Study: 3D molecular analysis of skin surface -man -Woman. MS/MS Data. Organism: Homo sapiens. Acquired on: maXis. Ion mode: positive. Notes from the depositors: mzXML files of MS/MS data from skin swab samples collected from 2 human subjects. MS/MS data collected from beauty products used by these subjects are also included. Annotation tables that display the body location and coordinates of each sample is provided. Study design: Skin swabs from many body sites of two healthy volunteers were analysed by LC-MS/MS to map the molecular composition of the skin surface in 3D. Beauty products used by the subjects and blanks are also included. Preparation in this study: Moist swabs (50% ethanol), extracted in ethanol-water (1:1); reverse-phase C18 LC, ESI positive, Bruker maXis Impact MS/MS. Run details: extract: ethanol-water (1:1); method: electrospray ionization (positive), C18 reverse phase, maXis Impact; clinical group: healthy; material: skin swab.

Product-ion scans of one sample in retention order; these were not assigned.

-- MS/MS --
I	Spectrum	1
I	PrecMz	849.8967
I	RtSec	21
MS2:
807.998 , 999
636.492 , 524
234.027 , 495
187.062 , 446
370.988 , 437
471.889 , 427
582.912 , 427
772.994 , 407
838.591 , 407
299.918 , 388
451.957 , 388
847.969 , 378
493.943 , 359
811.104 , 359
436.903 , 349
459.548 , 349
471.951 , 349
733.918 , 340
788.913 , 340
170.020 , 330
619.895 , 330
772.059 , 320

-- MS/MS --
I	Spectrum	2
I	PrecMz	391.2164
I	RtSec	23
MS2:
149.027 , 999
167.033 , 385
290.018 , 371
345.988 , 350
299.971 , 314
311.162 , 278
352.193 , 278
132.999 , 257
377.335 , 243
227.846 , 228
285.277 , 228
309.158 , 228
225.881 , 221
345.252 , 221
270.933 , 114
352.234 , 86
281.823 , 43
158.177 , 36

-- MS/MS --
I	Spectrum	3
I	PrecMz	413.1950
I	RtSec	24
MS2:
397.233 , 999
267.310 , 975
242.885 , 951
241.043 , 928
411.380 , 928
326.262 , 856
395.344 , 856
397.170 , 856
349.026 , 785
329.317 , 738
362.264 , 738
392.197 , 642
339.215 , 476
266.961 , 357
387.706 , 238
339.956 , 143

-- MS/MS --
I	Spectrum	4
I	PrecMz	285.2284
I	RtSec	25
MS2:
131.003 , 999
207.176 , 544
116.971 , 411
214.053 , 400
183.911 , 366
161.981 , 111
82.868 , 67

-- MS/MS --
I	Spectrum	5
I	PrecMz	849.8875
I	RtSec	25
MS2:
807.999 , 999
764.916 , 389
711.341 , 370
728.043 , 361
593.858 , 333
746.711 , 333
750.887 , 314
695.903 , 305
711.246 , 305
757.811 , 296
836.638 , 287
789.886 , 278
655.960 , 259
486.761 , 250
573.491 , 240
444.912 , 222
639.759 , 213
847.959 , 213
582.830 , 185
808.075 , 185
382.894 , 130
94.979 , 55

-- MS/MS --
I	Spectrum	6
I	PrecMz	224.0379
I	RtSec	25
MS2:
141.957 , 999
183.011 , 977
182.025 , 810
138.983 , 599
154.980 , 588
95.946 , 577
145.986 , 533
108.943 , 511
201.058 , 511
201.018 , 500
110.962 , 455
124.970 , 455
108.976 , 444
112.941 , 433
144.962 , 422
164.031 , 422
200.027 , 400
209.061 , 389
206.986 , 366
96.956 , 355
207.049 , 333
183.051 , 166

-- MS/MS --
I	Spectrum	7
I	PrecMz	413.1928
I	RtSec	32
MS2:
389.243 , 999
366.110 , 938
273.886 , 784
411.412 , 784
395.692 , 753
208.889 , 646
397.198 , 646
362.968 , 630
298.916 , 599
365.870 , 599
373.049 , 584
321.214 , 569
290.015 , 523
180.920 , 507
256.230 , 492
284.072 , 492
226.912 , 477
372.208 , 477
235.240 , 461
326.118 , 400
368.971 , 353
354.242 , 307

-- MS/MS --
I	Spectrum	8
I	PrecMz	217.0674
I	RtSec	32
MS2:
99.006 , 999
140.911 , 762
165.960 , 610
215.173 , 593
167.925 , 474

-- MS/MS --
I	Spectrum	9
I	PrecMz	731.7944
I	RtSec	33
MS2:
729.918 , 999
516.921 , 461
490.306 , 451
485.923 , 384
692.909 , 384
334.169 , 375
698.977 , 346
134.998 , 317
685.299 , 317
641.829 , 307
303.000 , 298
305.843 , 298
422.926 , 298
179.041 , 279
552.342 , 279
666.778 , 269
669.386 , 269
670.916 , 240
564.369 , 135
328.328 , 48
543.461 , 48

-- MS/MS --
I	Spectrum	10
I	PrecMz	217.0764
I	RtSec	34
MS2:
215.068 , 999
133.107 , 978
193.001 , 934
125.990 , 891
128.953 , 891
93.069 , 782
174.996 , 782
126.959 , 739
168.955 , 673
215.047 , 543
177.161 , 174

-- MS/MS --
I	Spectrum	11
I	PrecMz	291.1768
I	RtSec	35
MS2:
160.134 , 999
273.215 , 642
266.043 , 531
251.166 , 436
251.977 , 380
289.132 , 365
141.128 , 325
268.998 , 293
288.243 , 278
159.984 , 262
114.970 , 254
204.026 , 246
274.212 , 127
289.203 , 127

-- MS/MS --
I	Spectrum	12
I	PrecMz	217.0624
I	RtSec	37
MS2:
196.082 , 999
153.969 , 894
166.115 , 824
170.119 , 806
154.998 , 771
113.972 , 683
201.146 , 666
215.089 , 666
197.008 , 579
192.993 , 561
110.109 , 543
152.976 , 491
167.812 , 333

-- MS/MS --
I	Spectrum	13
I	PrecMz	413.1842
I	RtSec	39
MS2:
319.975 , 999
154.939 , 856
323.237 , 777
347.179 , 729
209.028 , 714
329.047 , 714
115.960 , 682
234.235 , 650
350.870 , 650
371.875 , 634
338.913 , 618
281.186 , 587
321.983 , 587
187.911 , 571
348.106 , 444
353.039 , 412
324.221 , 317
411.289 , 238
325.340 , 174
362.891 , 174
323.112 , 159
246.946 , 95

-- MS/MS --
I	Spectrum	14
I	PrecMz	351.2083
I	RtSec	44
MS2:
223.062 , 999
257.064 , 999
266.721 , 878
272.031 , 878
349.244 , 878
321.124 , 775
266.883 , 723
307.979 , 689
349.162 , 672
247.125 , 620
351.210 , 620
160.136 , 603
285.151 , 586
218.171 , 568
252.997 , 568
289.919 , 517
262.864 , 379
179.780 , 224
134.831 , 103

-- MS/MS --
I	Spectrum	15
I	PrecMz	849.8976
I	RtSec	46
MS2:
807.998 , 999
712.297 , 760
370.980 , 731
484.945 , 671
423.158 , 611
371.969 , 597
261.959 , 567
474.516 , 567
431.946 , 537
293.914 , 522
441.995 , 507
613.023 , 507
700.920 , 507
701.911 , 507
259.982 , 492
605.974 , 492
809.004 , 462
436.765 , 448
847.941 , 448
563.953 , 432
391.921 , 388
511.853 , 373

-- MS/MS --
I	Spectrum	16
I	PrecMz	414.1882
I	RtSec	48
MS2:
96.939 , 999
349.899 , 962
277.340 , 814
344.948 , 722
396.274 , 666
228.973 , 629
411.678 , 629
412.115 , 629
269.040 , 611
325.891 , 611
322.920 , 463
360.372 , 463
301.173 , 370
379.684 , 185
228.931 , 93

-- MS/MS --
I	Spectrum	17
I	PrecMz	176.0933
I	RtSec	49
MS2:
158.005 , 999
128.951 , 425
132.929 , 408
141.960 , 391
174.067 , 391
158.121 , 375
111.102 , 333
174.085 , 283
97.971 , 133
158.071 , 100

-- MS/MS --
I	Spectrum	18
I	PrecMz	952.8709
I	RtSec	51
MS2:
827.471 , 999
629.256 , 940
797.722 , 862
921.994 , 862
687.079 , 764
873.301 , 764
924.015 , 764
949.992 , 744
217.080 , 685
636.821 , 685
674.686 , 685
714.293 , 685
780.884 , 685
586.884 , 646
686.844 , 646
902.279 , 627
323.214 , 568
922.993 , 568
923.084 , 529
895.294 , 372
670.825 , 255
541.208 , 98

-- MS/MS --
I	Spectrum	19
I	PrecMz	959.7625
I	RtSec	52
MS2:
290.955 , 999
691.777 , 976
735.746 , 976
941.452 , 951
440.731 , 904
958.012 , 904
879.187 , 833
667.080 , 809
470.850 , 761
530.713 , 761
878.208 , 761
502.838 , 737
782.622 , 737
924.994 , 714
825.956 , 690
713.933 , 666
432.789 , 642
729.509 , 642
465.924 , 618
807.713 , 618
921.678 , 595
357.896 , 571

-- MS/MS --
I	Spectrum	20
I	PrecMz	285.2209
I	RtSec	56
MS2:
95.087 , 999
192.183 , 930
213.940 , 930
243.240 , 912
173.084 , 861
111.121 , 826
189.007 , 826
111.079 , 809
182.002 , 792
193.991 , 757
237.188 , 757
147.120 , 741
118.985 , 689
203.023 , 689
143.144 , 654
221.982 , 637
236.998 , 603
268.258 , 585
156.076 , 551
245.970 , 500
204.011 , 327
227.054 , 293

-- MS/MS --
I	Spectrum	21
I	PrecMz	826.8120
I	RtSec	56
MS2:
536.882 , 999
688.008 , 982
737.462 , 947
581.920 , 771
737.830 , 754
570.814 , 736
690.824 , 736
449.120 , 719
323.973 , 666
823.052 , 666
819.750 , 649
583.928 , 614
590.345 , 596
822.271 , 596
654.883 , 578
632.940 , 561
460.232 , 526
693.945 , 526
806.067 , 456
586.132 , 421
674.944 , 421
542.855 , 403

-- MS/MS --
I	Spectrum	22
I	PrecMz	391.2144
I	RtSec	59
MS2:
149.027 , 999
167.033 , 305
93.034 , 267
337.068 , 262
279.163 , 224
354.051 , 214
329.183 , 208
372.996 , 198

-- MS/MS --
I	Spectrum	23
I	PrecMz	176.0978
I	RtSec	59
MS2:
116.977 , 999
128.952 , 447
111.108 , 438
122.100 , 438
158.004 , 412
115.091 , 403
159.966 , 359
133.005 , 350
159.006 , 350
118.943 , 342
134.988 , 307
158.965 , 280
160.119 , 219
141.170 , 193
130.127 , 175
153.012 , 149

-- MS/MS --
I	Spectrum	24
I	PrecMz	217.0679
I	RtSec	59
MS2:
215.062 , 999
200.987 , 920
153.122 , 860
215.085 , 820
142.972 , 739
174.995 , 660
189.188 , 560
194.946 , 380

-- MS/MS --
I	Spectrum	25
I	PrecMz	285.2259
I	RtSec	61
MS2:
270.063 , 999
107.089 , 926
229.209 , 835
181.158 , 799
238.993 , 799
221.032 , 745
283.298 , 745
268.010 , 727
223.134 , 709
265.213 , 654
267.148 , 636
211.945 , 618
125.137 , 563
237.212 , 327
239.042 , 327
283.174 , 272
269.018 , 236

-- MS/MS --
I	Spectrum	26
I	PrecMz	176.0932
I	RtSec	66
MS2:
158.121 , 999
159.144 , 662
132.950 , 539
125.084 , 471
131.001 , 247
159.979 , 146
174.104 , 123

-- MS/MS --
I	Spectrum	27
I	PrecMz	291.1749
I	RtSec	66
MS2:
160.135 , 999
94.863 , 471
273.224 , 310
289.125 , 253
145.108 , 246
118.088 , 190
201.979 , 190
94.936 , 84
268.149 , 35

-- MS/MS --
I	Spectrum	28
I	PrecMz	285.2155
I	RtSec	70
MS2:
180.148 , 999
283.296 , 999
121.100 , 717
269.140 , 717
200.952 , 673
283.116 , 651
283.216 , 586
247.244 , 521
265.250 , 282

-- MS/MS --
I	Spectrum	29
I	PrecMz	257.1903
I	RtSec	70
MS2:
188.834 , 999
137.127 , 886
235.046 , 829
240.952 , 829
219.828 , 810
232.885 , 791
170.979 , 754
238.896 , 697
236.935 , 679
172.905 , 622
255.265 , 565
134.122 , 358

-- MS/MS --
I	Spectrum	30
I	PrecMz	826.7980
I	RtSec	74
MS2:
564.920 , 999
728.005 , 999
596.239 , 938
650.786 , 938
543.977 , 918
447.948 , 836
736.151 , 836
756.453 , 836
418.938 , 816
480.836 , 816
738.912 , 816
591.932 , 775
657.596 , 754
559.998 , 734
800.063 , 734
600.503 , 714
553.229 , 632
519.750 , 612
819.160 , 612
582.909 , 530
654.833 , 530
717.227 , 530

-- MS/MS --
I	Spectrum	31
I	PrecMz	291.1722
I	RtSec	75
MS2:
160.134 , 999
215.230 , 575
146.117 , 545
186.930 , 525
98.096 , 484
231.178 , 464
128.919 , 444
161.137 , 434
116.108 , 424
156.892 , 414
133.066 , 404
197.045 , 394
174.894 , 383
289.327 , 373
273.217 , 343
273.033 , 313
128.980 , 222
235.049 , 212
98.062 , 151

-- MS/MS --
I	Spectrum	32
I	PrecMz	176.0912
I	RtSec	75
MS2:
158.002 , 999
133.013 , 694
158.120 , 647
132.005 , 623
138.126 , 600
113.011 , 564
158.957 , 529
132.942 , 505
128.951 , 411
138.026 , 376
158.138 , 200
158.995 , 176

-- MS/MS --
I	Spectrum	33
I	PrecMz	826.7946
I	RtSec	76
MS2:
427.913 , 999
245.888 , 919
306.037 , 856
319.102 , 824
623.828 , 824
581.911 , 808
449.960 , 793
470.909 , 761
263.906 , 745
248.893 , 713
277.901 , 713
243.924 , 698
307.899 , 698
343.129 , 698
337.901 , 682
228.928 , 650
469.921 , 650
498.554 , 650
566.989 , 618
738.999 , 618
316.842 , 602
640.659 , 587

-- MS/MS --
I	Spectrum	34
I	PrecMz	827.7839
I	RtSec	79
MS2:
825.965 , 999
211.942 , 270
451.943 , 248
248.925 , 238
322.879 , 238
651.663 , 233
337.902 , 227
724.502 , 227
240.003 , 222
438.267 , 217
189.944 , 211
362.936 , 211
371.914 , 211
382.943 , 206
266.888 , 196
561.947 , 196
726.313 , 196
449.915 , 190
450.916 , 185
245.900 , 180
427.919 , 180
471.915 , 180

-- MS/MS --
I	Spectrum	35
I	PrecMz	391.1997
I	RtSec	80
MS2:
149.024 , 999
167.039 , 476
178.931 , 288
232.023 , 253
164.924 , 229
369.265 , 229
349.263 , 170
311.175 , 165
352.192 , 123
352.887 , 118

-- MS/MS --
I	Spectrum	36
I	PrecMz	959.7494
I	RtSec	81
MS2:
958.000 , 999
744.736 , 746
703.236 , 732
940.982 , 661
355.918 , 647
268.834 , 633
418.992 , 619
321.125 , 605
675.124 , 591
683.869 , 591
711.949 , 591
530.751 , 563
589.647 , 563
505.694 , 436
764.958 , 436
446.889 , 408
615.124 , 408
864.825 , 366
915.580 , 366
270.952 , 310
363.094 , 296
433.953 , 253

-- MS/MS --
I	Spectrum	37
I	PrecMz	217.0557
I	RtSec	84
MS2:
175.966 , 999
176.931 , 999
123.039 , 975
140.109 , 975
201.110 , 928
186.925 , 904

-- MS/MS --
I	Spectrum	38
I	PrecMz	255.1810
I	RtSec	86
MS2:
218.980 , 999
167.143 , 976
135.135 , 885
239.153 , 840
235.047 , 818
191.022 , 772
197.009 , 749
115.960 , 659

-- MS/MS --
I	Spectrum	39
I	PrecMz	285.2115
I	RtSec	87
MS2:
265.252 , 999
133.091 , 704
217.223 , 577
109.101 , 551
153.126 , 525
167.151 , 525
244.008 , 525
141.841 , 500
219.004 , 500
152.983 , 461
202.969 , 461
151.014 , 423
157.121 , 410
283.164 , 397
225.979 , 359
238.016 , 346
145.099 , 333
209.035 , 320
195.176 , 205
134.909 , 64

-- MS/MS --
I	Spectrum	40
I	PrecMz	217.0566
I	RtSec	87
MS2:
183.015 , 999
75.936 , 854
174.988 , 790
102.985 , 709
155.896 , 693
143.071 , 596
152.074 , 548
130.990 , 500
176.844 , 97

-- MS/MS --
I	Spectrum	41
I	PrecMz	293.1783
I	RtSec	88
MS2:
160.135 , 999
130.126 , 323
208.986 , 263
216.930 , 245
255.266 , 233
291.224 , 227
269.766 , 221
273.220 , 197
213.218 , 185
235.093 , 185
110.986 , 167
145.018 , 90
274.322 , 66

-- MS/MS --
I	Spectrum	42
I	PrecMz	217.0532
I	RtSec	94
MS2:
125.986 , 999
113.972 , 811
131.828 , 811
141.910 , 811
126.962 , 645
174.992 , 645

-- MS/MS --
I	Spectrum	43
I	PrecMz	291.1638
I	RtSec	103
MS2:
160.133 , 999
273.210 , 932
265.880 , 733
272.208 , 693
130.120 , 679
240.140 , 546
140.108 , 493
206.893 , 453
250.978 , 453
227.950 , 440
257.051 , 200
270.743 , 67

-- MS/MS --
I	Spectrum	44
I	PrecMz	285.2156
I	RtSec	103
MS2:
242.976 , 999
133.092 , 830
244.984 , 753
136.123 , 738
164.151 , 738
111.121 , 722
249.245 , 722
219.206 , 692
193.995 , 676
114.973 , 661
185.155 , 661
215.191 , 661
267.228 , 661
267.140 , 646
214.987 , 630
176.914 , 615
227.226 , 615
251.297 , 538
283.177 , 538
201.191 , 430
227.199 , 430
149.012 , 415

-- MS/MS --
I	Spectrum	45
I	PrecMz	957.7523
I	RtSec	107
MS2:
465.410 , 999
826.761 , 979
709.825 , 940
835.722 , 940
293.093 , 919
546.003 , 919
816.944 , 859
657.143 , 839
493.577 , 719
644.857 , 719
726.703 , 719
511.139 , 659
721.376 , 619
608.758 , 600
116.044 , 560
933.708 , 560
381.714 , 480
881.358 , 480
652.901 , 460
701.906 , 460
773.246 , 440
822.567 , 440

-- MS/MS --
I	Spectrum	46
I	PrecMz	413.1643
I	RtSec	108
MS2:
104.073 , 999
135.005 , 957
209.048 , 935
373.228 , 935
411.242 , 935
370.952 , 808
252.880 , 723
396.273 , 659
278.910 , 616
393.225 , 616
411.343 , 616
388.296 , 553
350.900 , 531
324.067 , 510
355.961 , 383
388.222 , 213
326.816 , 106

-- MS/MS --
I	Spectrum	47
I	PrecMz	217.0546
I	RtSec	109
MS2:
174.996 , 999
194.947 , 796
126.002 , 762
215.110 , 745
158.921 , 694
201.000 , 678
140.960 , 661
113.010 , 627
157.050 , 610
175.934 , 610
175.033 , 576
176.976 , 423
176.066 , 373
159.969 , 322

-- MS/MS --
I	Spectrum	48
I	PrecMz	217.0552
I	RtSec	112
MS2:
174.984 , 999
194.941 , 688
198.971 , 688
137.133 , 672
173.132 , 672
172.016 , 328
177.917 , 295
127.852 , 278
158.054 , 262

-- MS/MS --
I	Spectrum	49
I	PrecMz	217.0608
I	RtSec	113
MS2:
144.057 , 999
174.984 , 977
183.008 , 866
176.930 , 821
146.029 , 777
173.079 , 755
144.978 , 733
137.093 , 710
136.851 , 688
144.138 , 178

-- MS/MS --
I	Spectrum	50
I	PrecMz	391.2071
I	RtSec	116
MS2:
167.033 , 999
149.022 , 684
122.032 , 558
310.889 , 468
168.999 , 441
302.966 , 396
195.119 , 360
279.150 , 360
161.918 , 216
219.156 , 207
353.364 , 45

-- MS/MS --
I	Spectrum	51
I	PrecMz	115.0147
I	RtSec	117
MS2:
110.953 , 999
99.930 , 819
110.982 , 819

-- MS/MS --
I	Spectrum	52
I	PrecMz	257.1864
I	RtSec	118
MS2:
240.258 , 999
199.055 , 918
255.268 , 854
171.974 , 790
183.911 , 773
199.125 , 725
117.099 , 709
236.991 , 709
209.097 , 645
195.203 , 628
212.025 , 628
221.043 , 612
219.027 , 596
184.995 , 548
255.186 , 435
211.185 , 387

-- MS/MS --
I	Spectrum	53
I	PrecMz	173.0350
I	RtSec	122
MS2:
107.008 , 999
158.012 , 882
158.124 , 627
75.903 , 98

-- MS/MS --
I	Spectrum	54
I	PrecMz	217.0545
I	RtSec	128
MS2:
79.993 , 999
128.988 , 885
174.026 , 885
113.095 , 753
206.033 , 753
174.991 , 737
186.025 , 737
154.980 , 671
178.924 , 655
198.959 , 639
186.090 , 606
143.116 , 590
206.939 , 524
206.093 , 475
153.113 , 426
215.031 , 410

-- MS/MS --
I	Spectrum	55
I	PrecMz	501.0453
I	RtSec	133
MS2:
467.216 , 999
303.170 , 745
375.878 , 728
185.087 , 677
439.048 , 660
196.032 , 627
482.138 , 627
334.022 , 575
430.993 , 575
374.013 , 559
311.104 , 525
424.876 , 474
294.148 , 440
421.936 , 440
392.378 , 288
131.932 , 254
432.030 , 254
393.316 , 203
393.380 , 186
460.232 , 152

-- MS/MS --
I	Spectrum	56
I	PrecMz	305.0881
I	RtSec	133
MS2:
268.072 , 999
179.071 , 946
226.966 , 838
204.849 , 821
197.084 , 785
217.035 , 713
255.116 , 660
264.931 , 642
106.039 , 553
156.948 , 553
276.891 , 303
259.079 , 232
267.727 , 214
255.193 , 89

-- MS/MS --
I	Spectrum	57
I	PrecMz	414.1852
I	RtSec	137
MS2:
185.090 , 999
296.182 , 999
270.738 , 894
210.949 , 841
231.171 , 824
265.145 , 806
347.940 , 789
132.112 , 771
151.008 , 771
324.229 , 754
357.003 , 736
283.061 , 666
211.056 , 614
259.255 , 579
301.152 , 579
396.275 , 579
399.804 , 544
322.190 , 526
273.113 , 491
326.113 , 421
353.257 , 403
274.697 , 316

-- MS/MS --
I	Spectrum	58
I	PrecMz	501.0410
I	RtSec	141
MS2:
296.987 , 999
252.903 , 901
439.020 , 737
162.861 , 688
322.869 , 688
400.047 , 655
356.951 , 638
359.104 , 606
469.931 , 589
475.083 , 589
175.036 , 557
204.958 , 540
402.199 , 540
286.089 , 524
453.988 , 524
441.287 , 508
499.187 , 508
321.298 , 262
105.040 , 82

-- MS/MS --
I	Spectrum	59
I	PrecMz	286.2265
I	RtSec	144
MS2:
284.298 , 999
284.197 , 778
131.002 , 734
242.978 , 734
143.896 , 720
244.992 , 705
92.930 , 588
193.996 , 573
195.034 , 573
221.044 , 573
157.091 , 544
245.244 , 529
268.996 , 500
238.895 , 470
267.148 , 455
249.023 , 441
284.016 , 426
272.010 , 367
206.883 , 235
276.217 , 206
199.143 , 73

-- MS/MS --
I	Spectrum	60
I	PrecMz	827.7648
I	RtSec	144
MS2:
825.961 , 999
767.081 , 285
765.137 , 279
671.930 , 273
668.355 , 256
695.441 , 256
480.554 , 250
402.031 , 244
703.872 , 244
707.753 , 244
764.086 , 244
826.096 , 238
779.509 , 232
365.205 , 226
471.183 , 226
566.125 , 226
622.864 , 226
514.300 , 209
724.462 , 209
321.081 , 186
552.609 , 186
124.864 , 180

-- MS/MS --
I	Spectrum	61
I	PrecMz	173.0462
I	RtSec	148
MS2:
154.966 , 999
153.040 , 964
110.983 , 771
144.962 , 701
114.094 , 683
90.904 , 648
135.003 , 613
157.998 , 596
157.111 , 561
157.895 , 491
134.941 , 473
171.060 , 456
113.971 , 403

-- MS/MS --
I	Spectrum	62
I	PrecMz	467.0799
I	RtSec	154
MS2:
211.951 , 999
433.017 , 874
306.999 , 843
134.825 , 812
169.104 , 781
140.977 , 719
218.943 , 687
403.110 , 687
445.251 , 671
398.223 , 625
239.049 , 531
281.257 , 531
378.946 , 453
114.869 , 297
432.819 , 297
283.060 , 78

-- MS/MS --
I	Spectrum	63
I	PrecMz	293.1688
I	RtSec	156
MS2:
160.136 , 999
115.038 , 928
264.101 , 856
273.213 , 785
161.135 , 696
134.120 , 678
163.111 , 607
291.223 , 589
233.118 , 571
250.972 , 571
161.982 , 535
185.970 , 500
222.906 , 232
210.970 , 214
284.208 , 89
